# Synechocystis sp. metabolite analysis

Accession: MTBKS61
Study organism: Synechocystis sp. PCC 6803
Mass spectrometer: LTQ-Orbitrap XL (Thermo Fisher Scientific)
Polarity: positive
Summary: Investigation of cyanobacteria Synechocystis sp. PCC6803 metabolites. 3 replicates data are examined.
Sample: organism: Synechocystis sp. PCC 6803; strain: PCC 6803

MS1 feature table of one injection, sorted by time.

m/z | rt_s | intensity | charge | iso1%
503.9054 | 7 | 1.0e5 | - | -
811.3883 | 11 | 6.6e4 | - | -
310.0058 | 14 | 6.8e4 | - | -
504.2398 | 14 | 5.4e4 | - | -
235.1856 | 14 | 3.6e4 | - | -
609.3240 | 14 | 3.4e4 | - | -
811.9538 | 14 | 3.3e4 | - | -
810.2970 | 18 | 2.9e4 | - | -
810.3307 | 22 | 4.3e4 | - | -
810.3784 | 25 | 1.6e5 | - | -
1621.4935 | 25 | 4.2e4 | - | -
811.0234 | 25 | 3.7e4 | - | -
609.2447 | 25 | 3.3e4 | - | -
312.0036 | 29 | 4.6e4 | - | -
555.6014 | 36 | 5.4e4 | - | -
857.4261 | 36 | 3.9e4 | - | -
843.3872 | 36 | 3.1e4 | - | -
1912.1066 | 38 | 6.6e4 | 1 | 53
1911.6056 | 38 | 5.8e4 | - | -
605.8206 | 40 | 3.1e4 | - | -
563.3328 | 45 | 3.3e4 | - | -
856.9240 | 45 | 3.0e4 | - | -
554.5920 | 49 | 3.5e4 | - | -
810.3626 | 51 | 5.9e4 | 1 | 49
811.4575 | 51 | 4.7e4 | - | -
554.5992 | 51 | 4.0e4 | - | -
609.2454 | 51 | 3.2e4 | - | -
679.8168 | 56 | 3.1e4 | 2 | 54
310.0059 | 58 | 8.1e4 | - | -
810.9652 | 58 | 6.4e4 | - | -
810.3429 | 58 | 5.8e4 | - | -
312.0038 | 58 | 4.5e4 | - | -
1369.2572 | 58 | 4.1e4 | - | -
609.2338 | 58 | 3.7e4 | - | -
546.2783 | 58 | 3.3e4 | - | -
235.1858 | 58 | 3.3e4 | - | -
811.9544 | 58 | 3.2e4 | - | -
410.9409 | 72 | 7.9e4 | - | -
310.0075 | 72 | 5.1e4 | - | -
810.5199 | 72 | 3.5e4 | - | -
810.3189 | 72 | 3.2e4 | 2 | 116
810.5077 | 72 | 3.1e4 | 3 | 158
308.0083 | 74 | 5.9e4 | - | -
1124.6334 | 74 | 3.5e4 | - | -
235.1751 | 74 | 3.5e4 | - | -
810.8810 | 76 | 1.3e5 | - | -
609.2627 | 76 | 8.5e4 | - | -
1197.2554 | 76 | 6.0e4 | - | -
309.9913 | 76 | 5.2e4 | - | -
1621.1580 | 76 | 5.0e4 | - | -
498.9132 | 76 | 3.7e4 | - | -
1197.5899 | 76 | 3.4e4 | - | -
1447.1148 | 79 | 7.7e4 | - | -
1088.8803 | 79 | 5.8e4 | - | -
424.6841 | 79 | 5.8e4 | - | -
555.9359 | 79 | 5.1e4 | - | -
810.8554 | 79 | 5.0e4 | - | -
309.9888 | 79 | 4.8e4 | - | -
1621.4948 | 79 | 4.8e4 | - | -
809.9116 | 79 | 4.4e4 | - | -
1623.8317 | 79 | 3.6e4 | - | -
861.3746 | 79 | 3.3e4 | 2 | 93
198.8183 | 79 | 3.3e4 | - | -
758.3944 | 79 | 3.2e4 | - | -
1089.2151 | 79 | 3.1e4 | - | -
1129.6067 | 79 | 2.9e4 | - | -
610.3056 | 81 | 3.1e4 | - | -
609.3255 | 95 | 3.4e4 | - | -
498.2478 | 97 | 3.2e4 | - | -
609.2559 | 99 | 7.4e4 | - | -
920.4919 | 99 | 6.5e4 | - | -
1713.9806 | 99 | 3.9e4 | - | -
867.4360 | 99 | 3.5e4 | - | -
826.4096 | 99 | 3.5e4 | - | -
843.8884 | 99 | 3.0e4 | - | -
811.8808 | 99 | 2.9e4 | - | -
810.3534 | 102 | 5.4e4 | 2 | 84
420.9404 | 102 | 5.0e4 | - | -
461.5529 | 102 | 3.0e4 | - | -
1912.1065 | 106 | 3.1e4 | - | -
307.9917 | 108 | 4.8e4 | - | -
809.4092 | 108 | 4.1e4 | - | -
554.5909 | 108 | 4.1e4 | - | -
609.3028 | 110 | 8.1e4 | - | -
1124.7231 | 113 | 3.7e4 | - | -
811.4531 | 115 | 7.7e4 | - | -
312.0036 | 115 | 4.3e4 | - | -
810.3175 | 115 | 3.6e4 | - | -
810.3090 | 115 | 3.3e4 | - | -
856.9245 | 115 | 3.3e4 | - | -
811.9447 | 115 | 3.2e4 | - | -
466.5452 | 131 | 6.1e4 | - | -
679.8154 | 131 | 3.6e4 | - | -
839.8916 | 131 | 3.5e4 | 1 | 49
1088.8812 | 131 | 3.0e4 | - | -
1196.9229 | 136 | 4.5e4 | - | -
1120.5347 | 136 | 3.9e4 | - | -
1238.5624 | 136 | 3.5e4 | - | -
861.8775 | 136 | 3.3e4 | - | -
810.9961 | 136 | 3.3e4 | - | -
310.0056 | 138 | 7.2e4 | - | -
810.8606 | 140 | 3.7e4 | 2 | 85
810.4532 | 143 | 1.4e5 | - | -
810.3846 | 143 | 1.3e5 | 2 | 83
307.9925 | 143 | 6.0e4 | - | -
1124.6367 | 143 | 3.9e4 | - | -
235.1756 | 143 | 3.3e4 | - | -
235.1865 | 143 | 3.2e4 | - | -
1226.5820 | 145 | 3.1e4 | - | -
308.9981 | 145 | 3.0e4 | - | -
590.9602 | 145 | 3.0e4 | - | -
1204.5819 | 147 | 3.2e4 | - | -
810.4701 | 151 | 4.5e4 | 1 | 47
818.9810 | 156 | 3.6e4 | - | -
609.2583 | 159 | 8.3e4 | - | -
1123.6264 | 159 | 5.3e4 | - | -
609.3277 | 159 | 3.2e4 | - | -
1082.2217 | 160 | 3.7e4 | - | -
875.9488 | 160 | 3.3e4 | - | -
821.3731 | 160 | 3.2e4 | 2 | 94
563.3398 | 165 | 1.2e5 | - | -
810.4643 | 165 | 9.1e4 | - | -
891.9420 | 165 | 4.1e4 | - | -
309.9875 | 165 | 3.9e4 | - | -
466.8794 | 165 | 3.8e4 | - | -
554.5988 | 165 | 3.7e4 | - | -
1120.8693 | 165 | 3.6e4 | - | -
1129.1066 | 167 | 5.4e4 | - | -
1196.9214 | 167 | 5.0e4 | - | -
608.2739 | 167 | 3.9e4 | - | -
984.3117 | 167 | 3.8e4 | - | -
996.9564 | 167 | 3.7e4 | - | -
494.9080 | 167 | 3.6e4 | - | -
781.8763 | 167 | 3.0e4 | - | -
810.8711 | 170 | 9.0e4 | - | -
558.9270 | 170 | 4.3e4 | - | -
820.4024 | 174 | 7.9e4 | - | -
456.8789 | 176 | 6.2e4 | - | -
1621.1585 | 176 | 5.8e4 | - | -
498.9134 | 176 | 4.4e4 | - | -
563.3394 | 181 | 1.2e5 | - | -
1620.4904 | 181 | 7.3e4 | - | -
920.4918 | 181 | 6.7e4 | - | -
310.0057 | 181 | 6.5e4 | - | -
889.3931 | 181 | 6.0e4 | - | -
810.3352 | 181 | 5.1e4 | - | -
810.9655 | 181 | 4.4e4 | - | -
820.9034 | 181 | 3.7e4 | - | -
451.8871 | 181 | 3.7e4 | - | -
406.9464 | 181 | 3.5e4 | - | -
555.9351 | 181 | 3.5e4 | - | -
327.1788 | 181 | 3.0e4 | - | -
810.3872 | 183 | 1.4e5 | - | -
609.3019 | 183 | 8.1e4 | 1 | 30
810.4904 | 183 | 6.5e4 | 2 | 51
411.1919 | 183 | 5.6e4 | - | -
308.0092 | 183 | 5.3e4 | - | -
1123.6240 | 183 | 5.0e4 | 1 | 73
545.9438 | 183 | 3.4e4 | 3 | 71
419.1963 | 183 | 3.4e4 | - | -
810.8561 | 185 | 5.6e4 | 2 | 59
810.4753 | 185 | 5.4e4 | 2 | 86
736.8820 | 185 | 4.4e4 | - | -
810.4997 | 185 | 3.8e4 | 2 | 87
931.8864 | 185 | 3.6e4 | - | -
416.1956 | 185 | 3.6e4 | - | -
608.2739 | 185 | 3.5e4 | - | -
609.2416 | 185 | 3.5e4 | - | -
811.9417 | 185 | 3.4e4 | - | -
781.9042 | 185 | 3.1e4 | - | -
1123.6135 | 190 | 3.9e4 | - | -
1004.9451 | 190 | 3.7e4 | - | -
885.4347 | 190 | 3.6e4 | - | -
558.5927 | 192 | 4.2e4 | - | -
810.9697 | 194 | 5.4e4 | - | -
609.2591 | 199 | 8.9e4 | - | -
609.2526 | 201 | 6.2e4 | - | -
878.9426 | 203 | 3.9e4 | - | -
420.9404 | 203 | 3.6e4 | - | -
1449.1188 | 203 | 3.1e4 | - | -
609.2378 | 203 | 3.1e4 | - | -
415.9496 | 206 | 7.1e4 | - | -
816.6586 | 208 | 3.1e4 | - | -
504.2399 | 210 | 7.6e4 | - | -
810.8460 | 210 | 6.2e4 | 2 | 57
574.3370 | 210 | 5.8e4 | - | -
1117.6133 | 210 | 5.7e4 | - | -
572.5788 | 210 | 5.3e4 | 3 | 72
810.5239 | 210 | 4.1e4 | 2 | 82
810.8317 | 210 | 3.9e4 | 2 | 59
847.8780 | 210 | 3.5e4 | - | -
451.5531 | 210 | 3.2e4 | - | -
931.3847 | 210 | 3.2e4 | - | -
839.8910 | 210 | 3.1e4 | - | -
810.4414 | 212 | 2.1e5 | 1 | 40
810.3775 | 212 | 1.6e5 | 2 | 87
466.2108 | 212 | 8.9e4 | - | -
810.4908 | 212 | 6.9e4 | 1 | 40
307.9931 | 212 | 5.5e4 | - | -
613.3206 | 212 | 3.9e4 | - | -
811.9420 | 212 | 3.6e4 | - | -
419.4472 | 212 | 3.3e4 | - | -
608.2718 | 212 | 3.3e4 | - | -
609.3296 | 212 | 3.3e4 | - | -
609.2625 | 215 | 6.6e4 | - | -
310.0057 | 215 | 6.2e4 | - | -
554.5911 | 215 | 3.8e4 | - | -
609.3182 | 215 | 3.0e4 | - | -
893.9445 | 215 | 3.0e4 | 2 | 77
1912.1061 | 217 | 5.7e4 | - | -
412.2041 | 217 | 4.3e4 | - | -
886.8863 | 217 | 3.8e4 | - | -
312.0035 | 219 | 3.7e4 | - | -
1197.5908 | 219 | 3.0e4 | - | -
811.4569 | 231 | 3.9e4 | - | -
810.8655 | 234 | 3.3e4 | - | -
811.0064 | 234 | 3.0e4 | - | -
813.4228 | 236 | 4.5e4 | - | -
309.9895 | 236 | 4.3e4 | - | -
810.3781 | 238 | 1.0e5 | - | -
1121.1713 | 240 | 9.5e4 | - | -
563.3398 | 240 | 9.2e4 | 1 | 15
1113.1821 | 240 | 8.3e4 | - | -
1911.6031 | 240 | 5.2e4 | 2 | 213
1124.7262 | 240 | 3.3e4 | - | -
1123.7384 | 243 | 4.5e4 | - | -
1430.6822 | 243 | 3.6e4 | - | -
610.2660 | 243 | 3.2e4 | - | -
420.9405 | 243 | 3.1e4 | - | -
235.1759 | 245 | 3.1e4 | - | -
920.1575 | 247 | 3.4e4 | - | -
312.0038 | 247 | 3.3e4 | - | -
1226.0809 | 247 | 3.2e4 | - | -
416.1991 | 247 | 3.0e4 | - | -
410.9409 | 249 | 7.2e4 | - | -
307.9920 | 249 | 4.2e4 | - | -
420.6897 | 249 | 4.1e4 | - | -
424.9348 | 249 | 4.1e4 | - | -
861.8768 | 249 | 3.7e4 | - | -
1283.9767 | 249 | 3.1e4 | - | -
802.4013 | 258 | 3.6e4 | - | -
1197.2557 | 258 | 3.1e4 | - | -
810.8814 | 259 | 1.1e5 | 1 | 23
810.8792 | 259 | 9.4e4 | 1 | 27
424.6840 | 259 | 5.9e4 | - | -
810.4652 | 259 | 5.5e4 | 2 | 97
608.2712 | 259 | 4.4e4 | - | -
309.9893 | 259 | 4.0e4 | - | -
736.3817 | 267 | 5.2e4 | - | -
810.4812 | 267 | 5.1e4 | - | -
810.4970 | 267 | 3.6e4 | - | -
309.9908 | 274 | 6.5e4 | 1 | 28
1447.1136 | 278 | 3.7e4 | - | -
831.4031 | 280 | 4.8e4 | - | -
810.5313 | 280 | 3.6e4 | - | -
810.4915 | 284 | 5.0e4 | - | -
816.1572 | 288 | 7.3e4 | - | -
810.3647 | 288 | 5.8e4 | 2 | 51
1124.6247 | 288 | 3.3e4 | - | -
753.0671 | 288 | 3.3e4 | - | -
821.8790 | 288 | 3.2e4 | - | -
986.3075 | 288 | 3.1e4 | - | -
609.2458 | 288 | 3.1e4 | - | -
782.4062 | 288 | 3.0e4 | - | -
609.3302 | 288 | 2.9e4 | - | -
548.9446 | 290 | 8.5e4 | - | -
498.5792 | 290 | 4.6e4 | - | -
810.9935 | 290 | 3.9e4 | - | -
494.9081 | 290 | 3.0e4 | - | -
310.0064 | 297 | 5.2e4 | - | -
1123.7410 | 297 | 4.6e4 | 1 | 78
1124.6340 | 297 | 3.0e4 | - | -
368.1273 | 308 | 4.8e4 | - | -
815.4956 | 311 | 1.9e5 | - | -
184.1120 | 311 | 1.8e5 | - | -
841.5109 | 311 | 1.7e5 | 1 | 55
743.4856 | 311 | 1.6e5 | - | -
1065.6360 | 311 | 1.5e5 | - | -
819.5296 | 311 | 1.1e5 | - | -
839.4957 | 311 | 1.0e5 | 1 | 59
159.1127 | 311 | 7.2e4 | - | -
229.1409 | 311 | 5.6e4 | - | -
633.4212 | 311 | 4.1e4 | - | -
179.0637 | 314 | 2.1e5 | - | -
1121.7326 | 314 | 5.4e4 | - | -
831.4898 | 314 | 4.5e4 | - | -
853.5536 | 314 | 4.5e4 | - | -
857.5046 | 314 | 4.3e4 | - | -
769.5470 | 317 | 2.1e5 | - | -
761.4965 | 317 | 2.1e5 | 1 | 52
396.3469 | 317 | 2.0e5 | - | -
799.5205 | 317 | 1.9e5 | - | -
783.5255 | 317 | 1.9e5 | 1 | 49
667.4181 | 317 | 1.9e5 | - | -
204.0866 | 317 | 1.7e5 | - | -
759.4807 | 317 | 1.6e5 | - | -
833.5040 | 317 | 1.5e5 | - | -
781.5103 | 317 | 1.4e5 | - | -
836.5261 | 317 | 1.3e5 | - | -
834.5073 | 317 | 1.3e5 | - | -
661.4070 | 317 | 1.2e5 | - | -
808.4941 | 317 | 1.2e5 | - | -
593.5125 | 317 | 1.1e5 | - | -
785.5419 | 317 | 1.1e5 | - | -
801.5365 | 317 | 9.1e4 | 1 | 59
715.5832 | 317 | 9.1e4 | - | -
467.3727 | 317 | 9.0e4 | - | -
1188.7646 | 317 | 6.1e4 | 1 | 74
1203.7833 | 317 | 4.9e4 | - | -
1087.6799 | 317 | 4.8e4 | - | -
483.3677 | 317 | 4.8e4 | - | -
967.6228 | 321 | 1.9e5 | - | -
979.5845 | 321 | 1.9e5 | - | -
603.4619 | 321 | 1.8e5 | 1 | 47
607.4932 | 321 | 1.7e5 | - | -
969.5740 | 321 | 1.5e5 | 1 | 58
926.5558 | 321 | 1.5e5 | - | -
749.4321 | 321 | 1.5e5 | - | -
621.4727 | 321 | 1.4e5 | - | -
948.6259 | 321 | 1.2e5 | - | -
985.5712 | 321 | 1.1e5 | - | -
629.4260 | 321 | 1.0e5 | - | -
587.3794 | 321 | 9.7e4 | - | -
938.5896 | 321 | 9.3e4 | - | -
959.5574 | 321 | 8.4e4 | - | -
669.4573 | 321 | 8.4e4 | - | -
465.3574 | 321 | 6.8e4 | - | -
677.4115 | 321 | 6.7e4 | - | -
955.5988 | 321 | 6.7e4 | - | -
627.4104 | 321 | 5.5e4 | - | -
1421.9782 | 321 | 4.5e4 | - | -
1120.7293 | 324 | 2.0e5 | - | -
633.3843 | 324 | 1.7e5 | - | -
782.4534 | 324 | 1.3e5 | - | -
340.1573 | 324 | 1.1e5 | - | -
328.2845 | 324 | 1.0e5 | - | -
839.4637 | 324 | 8.8e4 | - | -
1001.5654 | 324 | 8.6e4 | - | -
381.3474 | 324 | 8.1e4 | - | -
993.5632 | 324 | 7.5e4 | - | -
915.5078 | 324 | 5.6e4 | - | -
988.5909 | 324 | 5.2e4 | - | -
471.3314 | 324 | 4.1e4 | - | -
1028.5993 | 324 | 3.5e4 | - | -
441.3208 | 327 | 1.9e5 | 1 | 24
1351.3662 | 327 | 1.8e5 | 2 | 164
621.3845 | 327 | 1.7e5 | - | -
874.4834 | 327 | 1.6e5 | - | -
1071.5992 | 327 | 1.5e5 | - | -
286.3102 | 327 | 1.4e5 | - | -
996.6113 | 327 | 1.3e5 | 1 | 48
411.3579 | 327 | 1.0e5 | - | -
240.1804 | 327 | 9.2e4 | - | -
908.5737 | 327 | 6.9e4 | - | -
1362.3568 | 327 | 6.7e4 | 2 | 100
907.5904 | 327 | 6.6e4 | - | -
1359.8802 | 327 | 6.5e4 | 2 | 120
510.2766 | 327 | 6.0e4 | - | -
1132.7380 | 327 | 5.0e4 | - | -
408.3945 | 327 | 4.8e4 | - | -
916.9341 | 327 | 4.4e4 | - | -
861.4453 | 327 | 4.0e4 | - | -
858.4526 | 327 | 3.8e4 | - | -
826.5675 | 330 | 1.9e5 | 1 | 48
1003.5815 | 330 | 1.9e5 | 1 | 64
247.1287 | 330 | 1.8e5 | - | -
400.3418 | 330 | 1.7e5 | - | -
343.2954 | 330 | 1.7e5 | - | -
416.3632 | 330 | 1.6e5 | 1 | 31
786.4474 | 330 | 1.2e5 | - | -
418.3789 | 330 | 1.1e5 | - | -
480.4157 | 330 | 9.8e4 | - | -
462.4051 | 330 | 8.3e4 | - | -
230.2478 | 330 | 5.7e4 | - | -
854.5995 | 330 | 3.4e4 | - | -
913.4916 | 330 | 3.3e4 | - | -
402.3575 | 333 | 1.5e5 | - | -
597.3033 | 333 | 1.4e5 | - | -
300.1553 | 333 | 1.2e5 | - | -
294.2637 | 333 | 1.1e5 | - | -
392.3633 | 333 | 1.1e5 | - | -
860.4662 | 333 | 7.9e4 | - | -
796.4699 | 333 | 7.6e4 | - | -
558.8318 | 333 | 6.0e4 | 2 | 93
306.1286 | 333 | 5.4e4 | - | -
452.3843 | 333 | 5.1e4 | - | -
1014.6216 | 333 | 5.0e4 | 1 | 64
346.1130 | 336 | 2.1e5 | - | -
1096.5630 | 336 | 1.0e5 | 2 | 179
758.4452 | 336 | 9.8e4 | - | -
1145.5997 | 336 | 8.1e4 | - | -
329.0864 | 336 | 7.8e4 | - | -
844.4562 | 336 | 6.3e4 | - | -
1181.5768 | 336 | 6.0e4 | 1 | 58
223.0600 | 336 | 6.0e4 | - | -
466.4001 | 336 | 6.0e4 | - | -
378.0436 | 336 | 5.1e4 | - | -
1042.5648 | 336 | 3.9e4 | - | -
1711.9773 | 336 | 3.4e4 | - | -
258.2790 | 339 | 2.0e5 | - | -
